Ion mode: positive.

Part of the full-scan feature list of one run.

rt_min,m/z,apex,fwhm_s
0.10,145.929,3.5e1,8
0.15,130.007,3.4e1,5
0.20,145.934,4.7e1,6
0.28,186.956,3.8e1,7
0.31,158.004,6.9e1,29
0.33,130.008,3.7e1,11
0.38,145.933,4.2e1,7
0.55,143.961,4.2e1,11
0.59,130.967,6.1e1,20
0.66,186.960,3.5e1,7
0.68,112.113,5.0e1,4
0.68,129.139,4.4e1,5
0.68,143.959,3.2e1,6
0.71,100.025,6.4e1,4
0.71,105.964,5.7e1,4
0.71,255.941,4.9e1,4
0.71,412.920,4.5e1,3
0.71,556.853,4.3e1,3
0.72,224.992,1.2e2,4
0.72,225.988,1.2e2,3
0.72,202.972,1.0e2,3
0.72,640.882,8.8e1,2
0.72,426.899,8.6e1,3
0.72,151.952,8.4e1,4
0.72,267.931,8.3e1,3
0.72,201.975,8.0e1,3
0.72,184.961,7.6e1,3
0.72,123.042,7.6e1,4
0.72,384.923,6.5e1,3
0.72,641.878,6.1e1,3
0.72,269.945,4.8e1,3
0.72,239.968,4.8e1,3
0.72,654.863,4.6e1,2
0.72,398.907,4.5e1,3
0.72,270.949,3.8e1,3
0.72,655.859,3.5e1,3
0.72,296.947,3.5e1,3
0.73,151.036,1.3e2,4
0.73,312.914,9.0e1,4
0.73,214.915,7.9e1,4
0.73,153.951,5.8e1,3
0.73,656.863,4.8e1,3
0.73,130.016,4.3e1,4
0.73,107.961,4.2e1,3
0.73,308.896,3.4e1,3
0.78,274.875,8.6e1,2
0.79,1177.426,7.1e1,3
0.80,954.512,1.3e2,3
0.80,960.498,1.0e2,3
0.84,322.972,9.8e1,4
0.84,411.781,9.4e1,2
0.84,184.076,9.1e1,3
0.84,348.781,9.0e1,2
0.84,133.062,5.8e1,3
0.84,106.051,5.1e1,2
0.85,105.113,1.2e2,4
0.85,131.056,8.1e1,3
0.85,104.403,7.7e1,2
0.86,102.056,8.7e1,4
0.86,247.059,5.4e1,3
0.87,219.029,1.2e2,5
0.88,219.026,1.1e2,6
0.89,115.088,3.5e1,3
0.91,293.064,1.0e2,2
0.91,264.022,7.9e1,7
0.91,532.221,7.4e1,2
0.92,203.149,6.2e1,2
0.93,1047.310,1.1e2,3
0.93,476.166,1.1e2,3
0.93,476.012,9.4e1,2
0.93,738.156,7.2e1,3
0.93,886.244,7.2e1,2
0.93,610.221,7.1e1,4
0.93,106.050,5.2e1,6
0.93,225.016,5.2e1,3
0.93,143.036,3.5e1,9
0.94,182.032,1.1e2,3
0.94,360.148,9.9e1,4
0.94,337.089,8.3e1,3
0.94,189.040,7.4e1,7
0.94,129.019,7.0e1,5
0.94,522.203,6.9e1,4
0.94,483.112,6.4e1,2
0.94,115.040,6.1e1,4
0.94,651.240,6.0e1,2
0.94,157.015,5.0e1,27
0.94,805.149,3.7e1,3
0.94,558.090,3.6e1,4
0.95,397.043,6.7e1,5
0.95,157.017,4.4e1,4
0.95,174.078,3.8e1,2
0.95,683.144,3.8e1,4
0.95,499.956,3.7e1,2
0.95,861.129,3.6e1,4
0.96,265.019,6.7e1,6
0.96,679.061,6.1e1,5
0.96,531.065,3.8e1,3
0.96,367.085,3.4e1,5
0.97,230.991,8.8e1,9
0.98,495.019,8.8e1,9
